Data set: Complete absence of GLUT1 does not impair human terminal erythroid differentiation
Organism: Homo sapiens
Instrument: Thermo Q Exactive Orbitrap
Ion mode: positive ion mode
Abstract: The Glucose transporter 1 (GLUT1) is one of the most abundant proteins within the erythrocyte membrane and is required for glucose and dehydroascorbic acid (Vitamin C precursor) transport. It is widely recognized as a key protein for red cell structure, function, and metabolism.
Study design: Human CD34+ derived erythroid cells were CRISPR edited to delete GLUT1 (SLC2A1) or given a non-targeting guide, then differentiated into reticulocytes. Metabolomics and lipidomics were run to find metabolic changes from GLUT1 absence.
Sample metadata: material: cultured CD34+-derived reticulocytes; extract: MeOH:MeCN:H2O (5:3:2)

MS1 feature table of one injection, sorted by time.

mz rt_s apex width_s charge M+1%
208.9820 275 1.2e4 12 - -
192.9794 275 1.0e4 15 - -
141.9355 275 9.9e3 12 - -
133.1014 275 9.1e3 7 - -
103.0395 275 9.1e3 6 - -
74.0690 275 7.9e3 5 - -
372.5447 276 2.6e4 17 - -
183.1379 276 1.2e4 19 - -
684.2024 276 1.0e4 27 - -
197.1536 276 9.6e3 13 - -
114.0666 276 9.4e3 13 - -
129.0662 276 8.7e3 4 - -
121.0287 276 8.1e3 10 - -
115.9703 276 7.5e3 5 - -
119.9754 277 1.0e4 6 - -
151.0418 277 7.8e3 5 - -
101.0122 277 1.0e4 4 - -
114.9485 277 8.7e3 5 - -
88.1128 278 1.2e4 11 - -
117.0913 278 9.0e3 5 - -
348.0702 278 8.3e3 8 - -
230.8899 278 1.1e4 8 - -
155.0703 278 9.2e3 7 - -
152.0474 278 8.8e3 16 - -
85.0849 278 8.4e3 23 - -
110.1049 278 7.7e3 4 - -
97.0094 279 1.3e4 5 - -
213.1597 279 8.1e3 8 - -
133.1013 279 9.9e3 20 - -
101.0239 279 7.9e3 10 - -
128.1071 279 7.9e3 5 - -
538.1628 280 1.2e4 5 - -
139.0502 280 9.8e3 9 - -
115.0388 280 1.1e4 4 - -
611.1846 280 1.0e4 17 - -
91.0579 280 8.2e3 5 - -
70.0741 281 8.0e3 5 - -
172.1695 281 7.6e3 5 - -
97.0096 282 1.3e4 8 - -
101.0119 282 9.5e3 3 - -
130.0171 282 9.0e3 11 - -
668.1764 282 7.7e3 5 - -
70.5152 282 1.3e4 12 - -
201.9719 282 1.0e4 15 - -
111.0099 283 1.0e4 25 - -
95.0497 283 7.9e3 4 - -
759.2220 283 1.0e4 10 - -
464.1299 283 9.8e3 14 - -
129.0525 283 8.8e3 15 - -
229.1798 283 8.7e3 14 - -
122.0604 283 8.5e3 7 - -
121.0287 283 8.3e3 10 - -
429.0402 284 1.0e4 16 - -
101.0120 284 1.2e4 7 - -
74.0690 284 8.9e3 4 - -
135.0806 284 8.8e3 4 - -
217.0658 284 8.5e3 9 - -
211.1327 284 7.0e3 5 - -
115.0391 285 8.7e3 10 - -
151.0417 285 7.8e3 6 - -
146.0811 285 7.1e3 4 - -
213.1596 285 1.1e4 7 - -
91.0568 285 9.5e3 8 - -
152.0705 285 8.2e3 6 - -
156.0768 286 1.2e4 5 - -
141.0851 286 1.1e4 3 - -
85.0403 286 1.1e4 3 - -
72.0691 286 1.1e4 3 - -
96.0562 286 8.7e3 2 - -
313.2733 286 1.0e4 5 - -
213.1485 286 9.7e3 11 - -
109.0764 287 1.2e4 7 - -
117.0549 287 8.2e3 8 - -
103.0394 288 9.4e3 15 - -
111.1172 288 8.3e3 4 - -
193.9890 288 7.5e3 8 - -
155.0703 288 1.0e4 7 - -
521.1359 289 8.4e3 6 - -
195.9122 289 8.6e3 6 - -
115.9645 290 1.3e5 4 - -
429.0882 290 1.0e4 16 - -
197.1537 290 8.8e3 5 - -
345.8934 290 8.4e3 10 - -
195.1214 290 7.6e3 5 - -
101.0239 290 6.5e3 3 - -
156.9746 291 9.3e3 6 - -
213.1847 292 9.4e3 16 - -
179.1069 292 8.7e3 7 - -
538.1631 292 8.3e3 8 - -
123.0407 292 8.2e3 6 - -
668.1761 292 7.4e3 3 - -
429.0403 292 8.4e3 6 - -
91.0574 293 7.1e3 3 - -
68.0504 294 7.9e3 4 - -
181.1223 294 7.3e3 7 - -
146.0810 294 7.6e3 5 - -
101.0431 294 7.5e3 4 - -
269.2472 295 6.8e3 2 - -
337.0745 297 8.0e3 4 - -
668.1760 297 6.9e3 4 - -
197.1535 299 8.3e3 3 - -
